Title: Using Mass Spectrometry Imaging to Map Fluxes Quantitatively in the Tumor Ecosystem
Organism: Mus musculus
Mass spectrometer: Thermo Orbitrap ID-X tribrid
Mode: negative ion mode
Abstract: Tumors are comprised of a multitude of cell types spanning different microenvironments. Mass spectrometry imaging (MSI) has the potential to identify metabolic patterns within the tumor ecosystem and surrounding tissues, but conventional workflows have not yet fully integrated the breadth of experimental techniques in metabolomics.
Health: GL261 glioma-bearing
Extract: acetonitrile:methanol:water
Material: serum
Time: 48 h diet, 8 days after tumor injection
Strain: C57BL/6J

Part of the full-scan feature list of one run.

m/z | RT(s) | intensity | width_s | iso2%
472.857 | 883 | 2.8e3 | 20 | -
227.203 | 885 | 1.2e4 | 29 | -
560.844 | 885 | 6.9e3 | 38 | -
158.952 | 885 | 3.2e3 | 32 | -
156.939 | 885 | 2.7e3 | 68 | -
298.945 | 885 | 2.7e3 | 32 | -
174.965 | 888 | 6.8e3 | 9 | -
659.818 | 888 | 3.2e3 | 25 | -
234.936 | 890 | 1.4e5 | 106 | -
94.993 | 890 | 1.0e5 | 20 | -
100.986 | 890 | 7.5e3 | 18 | -
258.915 | 890 | 3.7e3 | 57 | -
332.337 | 890 | 3.6e3 | 90 | -
407.852 | 890 | 2.7e3 | 32 | -
572.826 | 892 | 1.4e4 | 90 | -
80.965 | 894 | 8.3e3 | 34 | -
337.819 | 894 | 2.8e3 | 61 | -
174.961 | 897 | 2.6e4 | 88 | -
281.250 | 897 | 1.2e4 | 23 | -
174.964 | 897 | 6.5e3 | 38 | -
107.935 | 897 | 4.9e3 | 45 | -
88.041 | 897 | 3.7e3 | 36 | -
671.797 | 901 | 2.7e3 | 48 | -
94.993 | 904 | 1.0e5 | 20 | -
80.965 | 904 | 7.3e3 | 9 | -
120.973 | 904 | 2.9e3 | 54 | -
174.962 | 906 | 1.7e4 | 11 | -
101.025 | 908 | 6.2e3 | 25 | -
166.055 | 908 | 5.2e3 | 36 | -
91.031 | 910 | 1.7e4 | 11 | -
80.965 | 910 | 9.1e3 | 25 | -
372.891 | 910 | 4.0e3 | 43 | -
174.952 | 913 | 1.0e4 | 23 | -
95.981 | 913 | 3.3e3 | 23 | -
670.808 | 913 | 2.7e3 | 36 | -
156.942 | 915 | 8.9e3 | 11 | -
342.316 | 915 | 7.1e3 | 52 | -
770.772 | 915 | 5.3e3 | 90 | -
255.226 | 915 | 4.2e3 | 41 | -
326.845 | 915 | 4.0e3 | 30 | -
213.188 | 915 | 2.7e3 | 77 | -
162.983 | 917 | 1.2e5 | 14 | -
91.031 | 919 | 1.8e4 | 14 | -
68.996 | 919 | 6.0e3 | 23 | -
116.072 | 922 | 5.8e3 | 25 | -
227.203 | 924 | 1.4e4 | 29 | -
274.884 | 924 | 4.2e3 | 23 | -
174.950 | 924 | 3.4e3 | 43 | -
216.930 | 924 | 2.8e3 | 43 | -
115.077 | 924 | 2.7e3 | 79 | -
94.993 | 926 | 9.7e4 | 23 | -
284.270 | 926 | 1.1e4 | 25 | -
158.950 | 926 | 7.7e3 | 106 | -
748.789 | 926 | 5.4e3 | 88 | -
625.859 | 926 | 2.8e3 | 36 | -
171.104 | 929 | 6.2e3 | 34 | -
724.832 | 931 | 9.6e3 | 86 | -
560.845 | 931 | 6.9e3 | 57 | -
298.945 | 931 | 2.8e3 | 29 | -
91.031 | 933 | 1.9e4 | 29 | -
253.219 | 933 | 4.9e3 | 102 | -
550.844 | 935 | 1.3e4 | 86 | -
549.854 | 935 | 8.7e3 | 70 | -
473.852 | 938 | 4.1e3 | 88 | -
342.320 | 938 | 3.4e3 | 20 | -
175.961 | 940 | 4.5e3 | 113 | -
472.857 | 940 | 3.5e3 | 27 | -
166.056 | 940 | 3.5e3 | 11 | -
78.961 | 942 | 8.4e3 | 20 | -
174.952 | 942 | 8.1e3 | 16 | -
274.882 | 942 | 7.8e3 | 84 | -
101.025 | 942 | 7.2e3 | 18 | -
462.861 | 942 | 3.7e3 | 70 | -
326.846 | 942 | 2.9e3 | 20 | -
592.813 | 942 | 2.7e3 | 13 | -
272.924 | 944 | 2.9e4 | 66 | -
174.963 | 944 | 1.1e4 | 36 | -
78.958 | 944 | 6.8e3 | 16 | -
538.864 | 944 | 3.5e3 | 41 | -
374.880 | 947 | 6.0e4 | 90 | -
526.886 | 947 | 5.2e4 | 86 | -
174.961 | 947 | 2.6e4 | 93 | -
156.949 | 947 | 2.3e4 | 41 | -
473.854 | 947 | 3.7e3 | 34 | -
560.845 | 949 | 6.6e3 | 13 | -
174.964 | 949 | 5.2e3 | 38 | -
281.934 | 949 | 2.7e3 | 57 | -
93.002 | 951 | 1.4e5 | 16 | -
